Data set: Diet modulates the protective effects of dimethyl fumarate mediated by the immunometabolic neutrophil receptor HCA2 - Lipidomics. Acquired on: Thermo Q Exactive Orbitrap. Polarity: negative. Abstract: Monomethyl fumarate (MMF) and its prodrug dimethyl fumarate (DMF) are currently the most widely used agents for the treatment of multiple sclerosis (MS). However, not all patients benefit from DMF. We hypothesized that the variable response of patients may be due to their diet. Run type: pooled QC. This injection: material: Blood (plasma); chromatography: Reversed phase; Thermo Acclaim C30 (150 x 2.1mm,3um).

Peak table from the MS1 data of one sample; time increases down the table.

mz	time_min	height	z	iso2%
702.545	10.09	1.1e5	-	-
952.552	10.15	7.7e5	-	-
881.573	10.15	7.3e5	-	-
762.567	10.15	5.9e5	-	-
974.572	10.15	4.8e5	-	-
1584.164	10.15	4.6e5	-	-
1020.540	10.15	4.0e5	-	-
1607.187	10.15	2.5e5	-	-
806.536	10.20	7.6e5	1	-
1596.158	10.20	6.6e5	1	50
361.163	10.20	4.7e5	-	-
1668.146	10.20	4.4e5	1	-
1626.176	10.20	4.1e5	1	62
1736.129	10.20	3.1e5	-	-
786.531	10.20	2.8e5	-	-
782.572	10.20	2.3e5	1	-
1042.495	10.20	1.8e5	-	-
1517.115	10.20	1.7e5	-	-
1805.120	10.20	1.6e5	-	-
1570.136	10.20	1.1e5	-	-
979.571	10.20	9.9e4	-	-
1032.540	10.26	7.1e5	1	-
990.568	10.26	6.3e5	1	19
664.329	10.26	6.2e5	-	-
1748.128	10.26	5.8e5	1	55
910.580	10.26	4.6e5	1	-
1816.116	10.26	3.3e5	1	65
872.604	10.26	2.7e5	-	-
1776.147	10.26	2.7e5	1	-
1100.527	10.26	2.6e5	-	-
845.565	10.26	2.5e5	-	-
974.508	10.26	2.3e5	-	-
1532.104	10.26	2.3e5	1	-
1842.130	10.26	2.2e5	1	-
1734.155	10.26	2.1e5	-	-
2475.744	10.26	1.9e5	-	-
2532.703	10.26	1.9e5	-	-
1760.163	10.26	1.8e5	-	-
2463.714	10.26	1.6e5	1	-
854.678	10.26	1.5e5	-	-
1884.101	10.26	1.3e5	-	-
833.560	10.26	1.3e5	-	-
2451.723	10.26	1.1e5	-	-
1792.120	10.26	1.0e5	-	-
1732.159	10.33	8.1e5	-	-
1799.147	10.33	6.8e5	-	-
1650.178	10.33	4.3e5	1	70
1647.179	10.33	2.5e5	1	-
1826.152	10.33	2.1e5	-	-
1801.142	10.33	2.1e5	-	-
2499.747	10.33	2.0e5	-	-
809.553	10.33	1.7e5	-	-
854.507	10.33	1.6e5	-	-
2517.720	10.33	1.3e5	-	-
2557.718	10.33	1.3e5	-	-
2461.740	10.33	9.7e4	-	-
1609.191	10.40	8.3e5	-	-
1082.555	10.40	5.4e5	-	-
2447.740	10.40	4.4e5	-	-
1677.183	10.40	4.3e5	-	-
844.596	10.40	4.2e5	1	-
2514.727	10.40	4.2e5	-	-
2445.737	10.40	4.1e5	-	-
1746.163	10.40	2.9e5	-	-
895.579	10.40	2.7e5	-	-
2396.728	10.40	1.8e5	-	-
1784.178	10.40	1.6e5	-	-
1697.152	10.40	1.5e5	-	-
2542.736	10.40	1.3e5	-	-
1698.125	10.40	9.6e4	-	-
864.613	10.44	7.7e5	1	-
728.561	10.44	7.6e5	1	-
773.535	10.44	7.1e5	-	-
801.615	10.44	6.2e5	-	-
955.555	10.44	5.0e5	-	-
1611.196	10.44	5.0e5	-	-
1562.132	10.44	4.9e5	1	-
877.646	10.44	4.5e5	-	-
792.578	10.44	4.5e5	-	-
2472.752	10.44	3.3e5	1	67
1630.127	10.44	2.1e5	-	-
2449.740	10.44	1.8e5	-	-
2422.737	10.44	1.8e5	-	-
2533.708	10.44	1.7e5	-	-
2397.731	10.51	8.3e5	1	-
836.583	10.51	5.7e5	1	-
2465.715	10.51	4.3e5	1	-
892.536	10.51	3.5e5	-	-
1671.143	10.51	2.7e5	-	-
1008.542	10.51	2.4e5	-	-
1573.157	10.51	1.4e5	-	-
1647.146	10.57	6.0e5	-	-
2459.696	10.57	4.5e5	1	-
728.524	10.57	4.0e5	-	-
1574.170	10.57	3.6e5	-	-
1603.169	10.57	3.5e5	-	-
1649.143	10.57	2.6e5	-	-
2347.719	10.57	2.3e5	1	-
1605.175	10.57	1.9e5	-	-
1578.165	10.63	6.3e5	1	-
